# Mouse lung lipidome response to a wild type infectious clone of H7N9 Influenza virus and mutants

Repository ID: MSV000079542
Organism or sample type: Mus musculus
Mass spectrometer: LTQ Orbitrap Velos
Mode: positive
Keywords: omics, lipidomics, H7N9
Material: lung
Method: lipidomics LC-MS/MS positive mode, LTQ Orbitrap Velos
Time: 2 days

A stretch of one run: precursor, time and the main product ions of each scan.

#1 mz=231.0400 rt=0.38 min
123.1364 (4), 158.9868 (6), 170.9745 (22), 172.0596 (4), 173.1144 (4), 173.9583 (12), 174.8623 (4), 185.0926 (4), 186.1711 (4), 187.0770 (55), 188.0380 (7), 189.1080 (9), 190.0185 (61), 203.0999 (4), 210.9460 (5), 212.1184 (4), 213.1112 (11), 213.9805 (100)

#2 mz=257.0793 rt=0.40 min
98.9753 (28), 154.0033 (9), 169.0267 (12), 172.0505 (3), 185.0217 (3), 187.0373 (61), 195.0423 (8), 197.0323 (3), 197.0578 (3), 213.0766 (4), 214.9536 (5), 215.8890 (5), 223.0483 (11), 225.0636 (3), 228.0874 (17), 233.8997 (6), 234.8838 (7), 257.0790 (100)

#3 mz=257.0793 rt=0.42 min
88.8629 (5), 139.0043 (4), 173.1085 (41), 183.1710 (5), 197.0960 (15), 199.0404 (12), 211.9929 (10), 212.8957 (18), 214.1773 (11), 215.1424 (6), 215.9422 (24), 221.1597 (7), 228.0756 (100), 228.9780 (11), 238.0941 (11), 239.0952 (28), 240.2566 (26), 253.1512 (13)

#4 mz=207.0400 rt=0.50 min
89.1136 (4), 95.0649 (10), 135.1489 (7), 137.1747 (5), 147.0981 (37), 149.1153 (11), 151.0721 (27), 161.1874 (12), 163.1003 (29), 164.1942 (11), 165.1275 (21), 165.9547 (100), 179.1405 (18), 180.1638 (7), 184.7898 (21), 189.1555 (82), 190.1429 (53), 192.9679 (10)

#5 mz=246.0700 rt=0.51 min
158.0222 (7), 186.0535 (14), 201.0168 (9), 203.0323 (100)

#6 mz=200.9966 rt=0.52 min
100.9568 (9), 115.9804 (7), 118.9674 (16), 125.9723 (10), 133.9909 (8), 136.9541 (6), 139.9879 (8), 140.9958 (9), 142.0036 (44), 157.0270 (72), 159.0063 (30), 159.9701 (100), 160.0139 (25), 170.0097 (11), 173.9933 (11), 175.0375 (7), 177.9806 (29), 185.0330 (10)

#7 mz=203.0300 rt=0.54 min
142.1591 (46), 143.0115 (13), 143.9990 (50), 144.0192 (14), 157.0269 (12), 159.0064 (21), 159.0224 (75), 159.0425 (26), 159.9903 (21), 161.0017 (37), 161.0219 (22), 161.9675 (24), 162.0063 (40), 171.0174 (17), 175.9888 (12), 180.0164 (16), 201.0167 (52), 203.0323 (100)

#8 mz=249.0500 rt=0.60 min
145.0271 (3), 159.0224 (11), 161.0016 (4), 161.0383 (2), 173.0132 (4), 187.0176 (4), 189.0331 (5), 189.0535 (4), 203.0121 (21), 205.0277 (100), 206.0303 (9), 207.0636 (10)

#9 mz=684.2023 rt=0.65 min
149.0448 (32), 167.0558 (4), 221.0838 (39), 223.0632 (6), 225.0427 (31), 239.0945 (16), 281.0516 (13), 285.0098 (21), 295.1054 (4), 299.0616 (11), 324.9835 (6), 341.0179 (73), 355.0695 (59), 359.0283 (100), 400.9830 (13), 418.9958 (5), 429.0890 (40), 475.0009 (6)

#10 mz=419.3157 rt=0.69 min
71.0746 (7), 85.1136 (19), 127.0909 (63), 148.9158 (17), 246.9998 (3), 275.0447 (100), 293.1877 (58), 296.1514 (3), 356.0075 (3), 359.1245 (3), 360.1933 (3), 361.1445 (4), 374.1179 (18), 375.0033 (8), 377.2771 (5), 377.9403 (9), 378.7416 (4), 401.0319 (21)

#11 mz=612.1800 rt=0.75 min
149.0445 (21), 221.0838 (27), 222.0844 (9), 223.0804 (12), 239.0956 (12), 281.0501 (12), 283.0477 (11), 285.0096 (28), 286.0092 (8), 287.0072 (21), 299.0617 (14), 301.0590 (17), 355.0696 (72), 356.0696 (39), 357.0674 (100), 402.9807 (15), 417.0359 (12), 421.0001 (6)

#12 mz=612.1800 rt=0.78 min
221.0583 (3), 223.0558 (4), 281.0237 (7), 282.0907 (3), 283.0475 (4), 355.0263 (52), 356.0736 (39), 357.0370 (100), 357.9562 (2), 371.1195 (3), 372.2138 (3), 373.1056 (2), 417.0964 (3), 579.1625 (11), 593.6205 (6), 595.1620 (11)

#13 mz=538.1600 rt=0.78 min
149.0447 (100), 150.0431 (12), 151.0417 (23), 167.0551 (12), 221.0845 (13), 223.0647 (10), 281.0510 (72), 282.0511 (27), 283.0478 (84), 299.0616 (78), 300.0616 (38), 301.0587 (87), 343.0166 (15), 344.9760 (10), 346.9733 (30), 361.0256 (20), 416.0378 (11), 417.0346 (76)

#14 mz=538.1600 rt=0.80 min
281.0280 (8), 282.0058 (4), 282.9505 (13), 504.5806 (4), 505.1908 (34), 520.2809 (5), 521.1437 (100)

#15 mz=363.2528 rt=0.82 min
104.9918 (7), 149.0230 (30), 160.9365 (4), 161.0580 (4), 161.9080 (4), 205.0477 (100), 207.9073 (4), 212.8147 (4), 239.9655 (3), 282.3469 (3), 294.8775 (4), 307.0099 (5)

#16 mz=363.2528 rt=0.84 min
99.0876 (31), 149.0100 (28), 205.0743 (59), 206.0049 (4), 233.1580 (4), 246.2115 (8), 247.0833 (100), 259.1680 (5), 265.1598 (17), 281.0008 (3), 292.1796 (3), 303.0689 (8), 305.0729 (7), 318.6630 (14), 323.0010 (3), 326.9023 (6), 345.1405 (16), 346.0270 (4)

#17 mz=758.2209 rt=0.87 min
136.0210 (5), 147.0652 (5), 149.0448 (59), 167.0563 (8), 221.0838 (40), 225.0425 (32), 239.0944 (17), 281.0507 (81), 285.0101 (12), 299.0617 (100), 341.0177 (41), 344.3843 (5), 344.9745 (13), 355.0695 (33), 359.0276 (60), 404.8925 (5), 415.0356 (47), 429.0910 (9)

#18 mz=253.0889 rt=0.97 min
59.0741 (6), 111.0855 (9), 147.0605 (4), 151.0573 (9), 163.1728 (4), 175.0477 (5), 176.1419 (4), 181.1781 (5), 195.0445 (17), 197.0441 (19), 207.2182 (10), 208.9781 (25), 209.9211 (5), 211.0107 (7), 211.8925 (5), 217.1992 (22), 225.2041 (3), 235.1519 (100)

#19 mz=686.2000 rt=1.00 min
341.1321 (13), 342.0486 (5), 343.0982 (10), 355.0459 (14), 356.1397 (7), 357.1812 (20), 371.1317 (9), 429.1153 (51), 430.1263 (43), 431.0991 (100), 432.0370 (6), 445.1920 (3), 447.0811 (3), 605.4197 (3), 640.7276 (3), 644.8099 (2), 668.1576 (3), 669.2298 (3)

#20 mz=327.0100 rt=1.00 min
98.9842 (100), 153.0702 (3), 174.9921 (15), 233.0361 (5), 240.9893 (4)

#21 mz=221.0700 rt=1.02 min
118.9837 (3), 119.9953 (2), 133.9742 (2), 137.0820 (3), 157.9747 (1), 159.0056 (1), 159.9902 (3), 161.0223 (4), 161.0826 (1), 162.0057 (15), 175.9850 (15), 178.0002 (1), 179.0432 (1), 179.0927 (2), 179.9780 (2), 180.0164 (5), 193.9954 (4), 221.0737 (100)

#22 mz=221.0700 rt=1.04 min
123.0896 (3), 132.0966 (4), 151.0160 (3), 153.0173 (3), 160.9472 (100), 161.9695 (26), 162.8857 (7), 165.0550 (10), 173.0576 (5), 175.9625 (77), 176.7988 (7), 178.0688 (3), 179.0047 (27), 179.9553 (63), 194.9166 (6), 202.0771 (3), 203.1831 (77), 204.1103 (7)

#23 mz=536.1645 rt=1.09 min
147.0656 (5), 149.0448 (58), 167.0553 (11), 221.0839 (12), 223.0632 (11), 225.0421 (4), 239.0945 (5), 281.0510 (79), 299.0616 (100), 326.9652 (8), 341.0175 (11), 344.9760 (24), 355.0707 (3), 359.0280 (17), 415.0365 (46), 503.1063 (2)

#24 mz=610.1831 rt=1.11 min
149.0448 (16), 167.0551 (3), 221.0841 (27), 239.0945 (13), 266.9985 (5), 281.0511 (15), 285.0096 (31), 299.0617 (18), 344.9759 (6), 355.0695 (100), 400.9845 (12), 415.0352 (8), 418.9942 (6), 425.3266 (4)

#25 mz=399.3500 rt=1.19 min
127.0712 (3), 129.0301 (18), 255.1021 (100), 273.1276 (23), 299.1354 (19), 335.9861 (3), 357.8642 (3), 363.1739 (4), 381.1402 (9), 382.0189 (6)

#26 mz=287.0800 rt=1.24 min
111.1278 (2), 177.0012 (100), 204.9637 (33), 205.9598 (2), 211.0556 (3), 213.2033 (3), 222.9712 (2), 227.0295 (34), 229.1211 (5), 241.0898 (3), 242.0824 (7), 245.9922 (4), 269.1404 (21), 270.2140 (14), 271.1595 (2)

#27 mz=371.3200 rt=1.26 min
111.0342 (4), 128.9475 (35), 147.0038 (22), 241.1205 (33), 259.1028 (100), 311.0883 (4), 327.0935 (2), 328.9820 (14), 329.8312 (3), 330.7250 (4), 353.1951 (7), 354.1767 (4), 354.9955 (26)

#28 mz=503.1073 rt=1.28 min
220.9666 (20), 252.9937 (6), 280.9940 (100), 282.0059 (9), 332.1684 (8), 341.1303 (10), 404.2750 (6), 415.1127 (20), 421.0663 (9), 439.1436 (10), 443.0620 (15), 457.9674 (27), 460.1162 (11), 466.5710 (8), 484.7807 (10), 485.3869 (11), 486.3721 (17), 494.8346 (7)

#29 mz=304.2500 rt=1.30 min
107.0821 (5), 171.0920 (4), 183.0482 (5), 220.0617 (14), 227.9333 (7), 229.0562 (4), 233.0789 (6), 241.2166 (14), 244.0485 (8), 245.0227 (11), 259.0955 (22), 260.0148 (8), 261.1060 (11), 262.7357 (36), 269.1028 (14), 271.2609 (5), 286.1297 (22), 287.0959 (100)

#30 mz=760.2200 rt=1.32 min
280.9540 (65), 281.9431 (34), 283.0309 (47), 342.9970 (9), 355.0621 (17), 356.1045 (14), 356.9744 (6), 371.1358 (11), 429.1794 (35), 430.1043 (14), 431.1373 (33), 445.3150 (12), 503.1377 (21), 504.2037 (36), 505.2132 (100), 575.5317 (17), 684.6174 (6), 742.6630 (14)

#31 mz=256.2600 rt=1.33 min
98.9754 (3), 102.0916 (1), 113.9211 (1), 184.1634 (1), 187.0376 (3), 213.8949 (1), 214.9534 (1), 215.8891 (7), 231.9063 (1), 232.8880 (4), 233.0340 (1), 233.8998 (10), 250.8985 (1), 256.2634 (100)

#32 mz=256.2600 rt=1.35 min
69.0985 (10), 113.0824 (8), 183.1907 (7), 192.0212 (9), 194.0161 (9), 196.0833 (7), 197.1041 (5), 199.0072 (5), 210.8298 (14), 214.1492 (29), 215.0657 (17), 215.8215 (100), 220.1883 (42), 221.1348 (7), 224.1159 (5), 228.1501 (6), 238.1644 (70), 239.0792 (28)

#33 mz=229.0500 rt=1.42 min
115.9640 (2), 139.9883 (1), 140.9956 (6), 154.0034 (3), 159.0063 (23), 169.0014 (1), 169.0271 (5), 170.0343 (1), 185.0231 (1), 185.0464 (3), 187.0374 (8), 188.0682 (1), 195.0179 (1), 197.0331 (8), 227.0336 (1), 229.0481 (100)

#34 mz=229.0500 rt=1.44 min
103.0199 (14), 110.0743 (9), 119.0148 (12), 127.1039 (8), 137.0519 (9), 152.1206 (5), 155.0361 (11), 156.9825 (61), 163.2068 (5), 169.0823 (10), 183.1739 (14), 185.0788 (16), 186.0523 (14), 187.1749 (19), 188.0921 (38), 197.1880 (13), 211.1115 (100), 212.1959 (46)

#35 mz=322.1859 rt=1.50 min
163.9932 (4), 165.0229 (4), 196.1985 (2), 222.9958 (3), 224.1559 (3), 224.8436 (3), 232.0489 (3), 248.0256 (3), 259.7069 (5), 274.2446 (3), 277.0501 (100), 277.9897 (11), 285.7192 (4), 287.0485 (4), 304.0724 (13), 305.2473 (9)

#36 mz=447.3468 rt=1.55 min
99.1091 (15), 141.0483 (59), 148.9725 (5), 161.1527 (3), 287.8908 (4), 289.1020 (100), 307.2566 (37), 366.0992 (3), 384.2358 (6), 402.3633 (5), 406.9087 (2), 429.2904 (6), 430.4260 (5), 431.1127 (46)

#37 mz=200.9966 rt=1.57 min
100.9568 (8), 115.9804 (8), 118.9674 (16), 125.9723 (6), 133.9908 (7), 136.9541 (6), 139.9878 (5), 140.9957 (6), 142.0036 (27), 157.0270 (45), 159.0062 (19), 159.9700 (100), 160.0137 (15), 170.0097 (7), 173.9932 (7), 175.0375 (4), 177.9805 (27), 185.0330 (6)

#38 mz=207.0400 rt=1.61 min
95.0657 (14), 109.1482 (27), 117.0052 (31), 147.0154 (26), 148.8873 (4), 162.9579 (18), 164.1033 (40), 165.1276 (11), 166.0108 (74), 166.8261 (15), 169.0887 (11), 179.0591 (52), 184.0125 (10), 189.0286 (100), 189.8032 (5), 202.1757 (19)

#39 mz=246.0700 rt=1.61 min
158.0220 (10), 186.0532 (14), 201.0164 (18), 203.0322 (100)

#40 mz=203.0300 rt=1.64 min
119.9953 (8), 133.9745 (11), 142.1590 (82), 143.1622 (14), 143.9989 (24), 159.0063 (10), 159.0223 (49), 159.0425 (19), 159.9902 (26), 161.0017 (18), 161.0219 (10), 161.9675 (40), 162.0057 (95), 171.0172 (10), 179.9783 (12), 180.0163 (34), 201.0166 (40), 203.0323 (100)

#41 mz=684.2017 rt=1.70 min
147.0658 (3), 149.0447 (32), 167.0547 (3), 221.0840 (35), 223.0618 (4), 225.0428 (27), 239.0949 (18), 266.9975 (3), 281.0512 (14), 285.0095 (20), 299.0613 (16), 341.0177 (67), 355.0692 (60), 359.0284 (100), 400.9856 (12), 418.9929 (7), 429.0878 (30), 475.0035 (6)

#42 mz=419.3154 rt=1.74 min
85.1107 (21), 127.1010 (56), 148.9960 (12), 273.7354 (7), 275.1436 (100), 275.9218 (3), 293.2240 (52), 341.2122 (3), 344.2251 (2), 356.3893 (7), 359.2473 (4), 374.3344 (6), 375.0771 (3), 377.7751 (6), 378.8290 (5), 384.4323 (4), 401.2096 (7), 401.9268 (5)

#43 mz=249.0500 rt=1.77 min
116.9957 (2), 145.0066 (4), 145.0269 (4), 159.0223 (21), 161.0016 (9), 161.0377 (5), 161.0958 (3), 163.0169 (4), 173.0126 (9), 177.0324 (3), 187.0181 (4), 189.0327 (5), 189.0543 (3), 203.0118 (41), 205.0276 (100), 206.0302 (6), 207.0633 (10)

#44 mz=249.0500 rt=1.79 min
161.0581 (5), 173.1522 (4), 176.1266 (6), 189.0346 (6), 190.9781 (2), 192.9980 (2), 203.0278 (3), 204.9340 (100), 206.0006 (15), 213.2531 (2), 231.1480 (16)

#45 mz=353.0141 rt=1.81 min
109.0973 (10), 137.0423 (10), 138.0991 (13), 151.1270 (19), 178.8690 (8), 191.0576 (11), 205.1693 (9), 237.2103 (8), 247.2770 (9), 290.1325 (24), 293.1747 (20), 297.3449 (9), 307.1287 (9), 311.8652 (36), 317.2434 (23), 334.6938 (43), 335.3430 (100), 336.3874 (19)

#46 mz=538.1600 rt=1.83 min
149.0448 (84), 150.0432 (14), 151.0412 (21), 167.0559 (20), 221.0843 (15), 281.0511 (69), 282.0523 (28), 283.0481 (83), 299.0615 (76), 300.0611 (32), 301.0587 (100), 343.0143 (12), 345.9757 (9), 346.9731 (23), 361.0265 (15), 415.0320 (10), 416.0350 (14), 417.0349 (78)

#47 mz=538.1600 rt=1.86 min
281.0103 (9), 282.0899 (4), 282.9657 (12), 504.1197 (2), 505.1118 (37), 521.1206 (100), 522.0356 (2)

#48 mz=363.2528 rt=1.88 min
99.1198 (33), 149.0312 (11), 205.0848 (4), 211.1153 (2), 247.1230 (100), 265.2032 (22), 281.1938 (2), 300.2685 (4), 304.1312 (2), 307.3039 (2), 320.7173 (3), 321.9152 (4), 322.9198 (3), 327.1535 (6), 345.2709 (10), 346.2615 (4)

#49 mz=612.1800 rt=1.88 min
149.0445 (21), 221.0845 (32), 223.0800 (16), 239.0939 (15), 281.0503 (17), 283.0480 (9), 285.0093 (26), 286.0093 (9), 287.0067 (18), 299.0615 (19), 301.0580 (14), 355.0698 (69), 356.0707 (37), 357.0677 (100), 402.9822 (12), 415.0364 (8), 417.0351 (12), 420.9921 (9)

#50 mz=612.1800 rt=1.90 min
221.0752 (6), 222.1459 (2), 267.0370 (4), 281.0979 (3), 283.1220 (4), 355.0653 (59), 356.0886 (42), 357.0464 (100), 357.8965 (7), 372.2227 (3), 373.1484 (6), 417.0840 (3), 579.1086 (10), 594.3810 (2), 595.2739 (8)

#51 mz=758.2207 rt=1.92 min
149.0448 (100), 167.0554 (20), 178.9189 (6), 221.0842 (45), 225.0428 (45), 239.0951 (19), 281.0509 (84), 285.0090 (21), 299.0613 (99), 326.7923 (7), 326.9652 (10), 341.0174 (41), 344.9761 (24), 355.0716 (14), 359.0283 (61), 415.0349 (21), 556.2523 (7), 562.8350 (7)

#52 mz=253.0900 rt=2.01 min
85.0943 (3), 111.1132 (2), 123.1504 (4), 127.0784 (2), 143.1804 (3), 155.1221 (4), 169.0859 (4), 177.0267 (3), 193.1796 (10), 195.0720 (10), 197.1449 (11), 209.1965 (6), 211.1519 (13), 217.1323 (12), 225.1995 (6), 233.1564 (2), 235.1971 (100), 236.2837 (4)

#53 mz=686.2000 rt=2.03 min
222.9818 (2), 341.1151 (6), 342.0373 (4), 342.9349 (12), 343.7783 (3), 355.0009 (12), 356.1342 (6), 357.0939 (13), 371.1008 (6), 429.0454 (38), 430.0723 (40), 431.0634 (100), 431.7284 (4), 445.1057 (3), 447.1948 (3), 623.4633 (6), 653.2894 (5), 669.2997 (5)

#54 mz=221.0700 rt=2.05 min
109.0787 (9), 110.0882 (4), 141.0798 (5), 145.0640 (11), 147.0511 (6), 149.0439 (12), 161.0147 (100), 161.9753 (11), 165.1174 (10), 175.9960 (56), 177.1016 (10), 179.1978 (12), 179.9987 (33), 198.0428 (4), 203.1184 (36), 204.1840 (5)

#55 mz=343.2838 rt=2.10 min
104.1167 (13), 119.0408 (30), 163.0809 (16), 185.1331 (14), 224.2716 (24), 231.1367 (69), 240.2120 (100), 241.1195 (26), 243.0929 (60), 255.1893 (13), 275.3041 (12), 286.1163 (17), 298.1883 (56), 299.0893 (31), 323.2562 (16), 325.2341 (82), 326.0674 (14), 327.0018 (16)

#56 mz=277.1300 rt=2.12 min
167.1443 (7), 177.2108 (7), 187.0400 (10), 191.1046 (21), 193.1662 (10), 203.1505 (100), 205.1867 (14), 206.0093 (25), 221.1418 (11), 231.1998 (19), 232.1060 (12), 233.0353 (20), 235.1694 (9), 236.0935 (12), 236.9965 (8), 241.2208 (5), 259.1733 (47), 260.0880 (10)

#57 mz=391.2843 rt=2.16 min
71.0899 (12), 113.0855 (39), 148.9753 (94), 167.0097 (20), 260.2104 (3), 261.1097 (21), 279.1028 (100), 280.0515 (3), 373.4592 (3)

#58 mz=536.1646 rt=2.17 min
147.0655 (7), 149.0447 (63), 167.0552 (11), 221.0840 (14), 223.0633 (10), 225.0425 (4), 239.0944 (5), 281.0510 (84), 283.0315 (2), 299.0616 (100), 326.9660 (8), 341.0178 (12), 344.9760 (24), 355.0700 (3), 359.0283 (17), 415.0364 (49)

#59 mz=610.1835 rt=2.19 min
149.0447 (15), 167.0554 (2), 221.0841 (27), 239.0946 (12), 266.9991 (5), 281.0509 (15), 285.0095 (28), 299.0613 (19), 344.9756 (5), 355.0695 (100), 400.9844 (12), 415.0369 (9), 418.9951 (5), 425.3260 (3)

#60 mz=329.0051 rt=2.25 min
98.9842 (100), 174.9918 (11), 176.9881 (6)

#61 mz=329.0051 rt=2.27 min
157.1587 (2), 175.0043 (8), 177.0399 (6), 250.9310 (58), 252.0981 (5), 252.9759 (100), 269.0423 (2), 283.3465 (3), 284.3014 (6), 311.1830 (11), 312.2124 (4), 319.8278 (2)

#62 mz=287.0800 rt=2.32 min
174.9486 (6), 176.9915 (100), 187.0437 (2), 204.9517 (8), 222.8036 (3), 224.9176 (4), 226.9572 (15), 229.1213 (3), 230.9838 (3), 240.9937 (4), 241.9188 (11), 243.1570 (5), 245.0652 (4), 245.9487 (2), 269.1353 (25), 270.2325 (16)

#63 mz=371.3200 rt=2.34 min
111.0993 (3), 128.9503 (24), 146.9754 (30), 239.9636 (2), 241.1757 (31), 259.0945 (100), 313.1752 (2), 328.9311 (10), 329.9523 (3), 331.0088 (2), 353.2403 (8), 354.1509 (3), 355.0289 (21)

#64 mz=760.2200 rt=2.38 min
266.9615 (8), 281.0213 (100), 282.1805 (56), 283.0700 (47), 341.1757 (14), 343.0955 (15), 355.1516 (25), 371.1209 (10), 417.2695 (15), 429.1789 (34), 430.2204 (13), 431.1551 (35), 455.4987 (8), 503.2085 (38), 504.3536 (48), 505.1620 (86), 575.7401 (25), 742.4592 (10)

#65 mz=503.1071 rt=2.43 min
183.0034 (6), 221.0337 (30), 253.1883 (7), 266.2996 (9), 281.0341 (100), 341.0507 (23), 362.4195 (7), 365.3262 (15), 415.0970 (36), 421.2034 (13), 422.3246 (12), 425.3260 (9), 439.1197 (8), 440.0748 (26), 458.3308 (33), 485.1570 (51), 486.2057 (32), 486.9511 (9)

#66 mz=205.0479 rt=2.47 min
117.1253 (2), 121.0654 (3), 145.0352 (17), 149.0580 (5), 161.0869 (7), 162.0089 (4), 163.0807 (5), 163.9200 (100), 177.0355 (5), 181.9037 (2), 187.1567 (15)

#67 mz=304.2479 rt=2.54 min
112.9450 (9), 178.1108 (9), 183.0865 (12), 213.1205 (10), 241.1129 (24), 245.0327 (12), 248.1950 (15), 256.0747 (6), 258.0299 (6), 259.1576 (41), 260.1300 (29), 261.1979 (18), 261.9682 (9), 262.9279 (18), 263.8439 (5), 268.2740 (6), 286.2605 (60), 287.1805 (100)

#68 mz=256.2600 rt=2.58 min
128.1257 (16), 130.0989 (7), 159.1494 (7), 167.1576 (7), 168.0462 (14), 181.8535 (4), 193.1308 (12), 194.1134 (4), 210.1933 (5), 211.1333 (11), 212.1236 (10), 214.1377 (3), 214.9064 (19), 215.8159 (25), 220.1851 (9), 235.1930 (5), 238.1902 (100), 239.1244 (57)

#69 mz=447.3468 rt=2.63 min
99.1366 (19), 141.1065 (58), 148.9072 (3), 244.1986 (2), 289.0685 (100), 307.2514 (27), 327.1860 (2), 384.1626 (5), 387.2988 (3), 402.1575 (37), 429.2136 (9), 430.3288 (11), 431.1013 (45)

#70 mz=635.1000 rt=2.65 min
135.9540 (9), 287.9481 (23), 305.9752 (100), 307.0333 (8), 329.8661 (9), 482.1670 (7), 499.9922 (86), 500.9648 (8), 524.0945 (5), 536.9323 (10), 553.3444 (4), 554.5153 (5), 571.3995 (9), 572.4918 (4), 589.6144 (3), 590.4982 (5), 617.0735 (66), 618.1807 (8)

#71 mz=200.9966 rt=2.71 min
113.0609 (4), 114.0279 (2), 119.0843 (3), 126.9591 (100), 131.0579 (2), 141.1511 (2), 155.0202 (2), 156.8174 (3), 158.1837 (2), 159.9046 (71), 165.0404 (2), 173.0359 (6), 177.9915 (2), 183.0189 (11), 184.0660 (29)

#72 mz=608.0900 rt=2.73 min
186.0050 (8), 204.0113 (26), 404.9904 (32), 465.2114 (46), 483.1841 (10), 509.4137 (8), 510.2524 (14), 545.3793 (18), 548.3374 (9), 550.2272 (8), 552.4807 (13), 562.3173 (78), 563.3002 (100), 564.1730 (16), 576.2858 (26), 590.2964 (48), 591.2839 (70), 602.1934 (10)

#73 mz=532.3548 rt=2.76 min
319.1096 (4), 375.1724 (100), 431.2350 (78), 487.2975 (29), 532.3551 (5)

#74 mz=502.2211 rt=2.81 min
228.9941 (15), 274.0611 (100), 361.3188 (6), 369.1753 (5), 376.1573 (4), 377.2626 (16), 387.2856 (3), 403.3351 (4), 421.3134 (15), 439.2177 (29), 446.3053 (5), 455.3311 (5), 457.0689 (96), 458.3162 (4), 470.1527 (5), 484.3486 (21), 485.3025 (19), 493.7283 (4)
